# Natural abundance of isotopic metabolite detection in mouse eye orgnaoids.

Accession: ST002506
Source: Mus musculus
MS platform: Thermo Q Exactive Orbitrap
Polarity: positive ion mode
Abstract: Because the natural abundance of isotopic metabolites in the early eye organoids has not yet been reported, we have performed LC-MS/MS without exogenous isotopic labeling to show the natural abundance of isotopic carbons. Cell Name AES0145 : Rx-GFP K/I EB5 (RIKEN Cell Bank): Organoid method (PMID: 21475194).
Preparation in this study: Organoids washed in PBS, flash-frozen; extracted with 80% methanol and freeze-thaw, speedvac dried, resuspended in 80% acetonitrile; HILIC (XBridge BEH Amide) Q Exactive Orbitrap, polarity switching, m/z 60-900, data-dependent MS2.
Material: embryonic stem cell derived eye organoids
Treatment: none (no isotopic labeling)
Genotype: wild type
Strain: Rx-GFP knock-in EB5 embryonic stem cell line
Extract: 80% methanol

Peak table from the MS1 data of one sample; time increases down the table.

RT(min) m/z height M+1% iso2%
15.35 118.090 7.6e4 - -
15.41 484.276 1.1e5 - -
15.41 249.001 9.8e4 - -
15.41 133.099 9.2e4 - -
15.43 156.077 7.3e5 - -
15.43 247.004 6.6e5 - -
15.43 206.027 4.5e5 - -
15.43 131.091 2.9e5 - -
15.43 399.144 2.0e5 - -
15.43 242.642 1.6e5 - -
15.43 114.070 8.4e4 - -
15.43 286.996 8.2e4 - -
15.43 200.193 8.0e4 - -
15.43 129.121 6.8e4 - -
15.43 144.112 6.6e4 - -
15.43 116.108 6.4e4 - -
15.43 162.122 6.3e4 - -
15.43 120.090 6.2e4 - -
15.43 221.177 6.0e4 - -
15.43 230.195 5.9e4 - -
15.46 118.077 2.2e5 - -
15.46 118.083 1.0e5 - -
15.46 114.063 8.3e4 - -
15.52 184.080 7.6e4 - -
15.57 77.072 1.1e5 - -
15.57 118.090 9.9e4 - -
15.57 123.060 8.9e4 - -
15.57 208.025 7.1e4 - -
15.57 123.051 6.9e4 - -
15.57 133.032 6.6e4 - -
15.60 211.144 8.6e4 - -
15.60 133.099 8.3e4 - -
15.60 284.032 7.5e4 - -
15.60 101.071 7.2e4 - -
15.60 137.071 6.2e4 - -
15.63 156.149 6.1e4 - -
15.68 116.108 6.5e4 - -
15.71 75.063 1.3e5 - -
15.71 176.147 1.0e5 - -
15.71 89.079 6.0e4 - -
15.77 112.896 3.5e5 - -
15.77 96.922 3.3e5 - -
15.77 118.077 2.1e5 - -
15.77 167.089 6.3e4 - -
15.79 114.893 1.0e5 - -
15.79 330.072 9.0e4 - -
15.79 153.112 7.6e4 - -
15.79 203.140 7.1e4 - -
15.82 169.097 1.6e5 - -
15.82 123.051 1.1e5 - -
15.82 114.062 9.3e4 - -
15.82 204.220 9.2e4 - -
15.82 225.132 9.1e4 - -
15.85 123.052 2.1e5 - -
15.88 133.099 9.9e4 - -
15.88 168.123 7.0e4 - -
15.88 202.107 6.9e4 - -
15.88 130.050 6.3e4 - -
15.90 141.066 7.1e4 - -
15.90 148.125 6.9e4 - -
15.96 77.072 1.1e5 - -
15.96 158.099 7.5e4 - -
15.96 210.153 7.4e4 - -
15.96 233.168 6.1e4 - -
15.99 118.082 1.1e5 - -
16.01 108.084 4.2e5 - -
16.01 129.084 7.7e4 - -
16.01 133.133 6.5e4 - -
16.04 118.077 2.2e5 - -
16.04 140.143 1.5e5 - -
16.07 173.137 7.1e4 - -
16.12 118.077 2.3e5 - -
16.12 281.048 9.5e4 - -
16.12 167.081 8.2e4 - -
16.12 162.113 7.9e4 - -
16.12 131.127 6.5e4 - -
16.12 150.055 6.3e4 - -
16.12 171.122 6.1e4 - -
16.15 262.050 2.1e5 - -
16.15 92.062 1.6e5 - -
16.15 127.123 1.5e5 - -
16.15 247.166 1.3e5 - -
16.15 227.223 1.2e5 - -
16.15 227.139 9.0e4 - -
16.15 143.118 9.0e4 - -
16.15 142.124 8.0e4 - -
16.15 116.108 7.8e4 - -
16.15 120.102 7.7e4 - -
16.15 116.075 7.3e4 - -
16.15 116.067 6.8e4 - -
16.18 158.165 6.2e5 17 -
16.18 216.226 2.0e5 - -
16.18 160.125 1.2e5 - -
16.18 168.065 1.1e5 - -
16.18 188.128 6.9e4 - -
16.18 184.180 6.6e4 - -
16.21 150.094 3.5e5 - -
16.21 180.105 1.7e5 - -
16.21 157.143 1.2e5 - -
16.21 128.109 1.2e5 - -
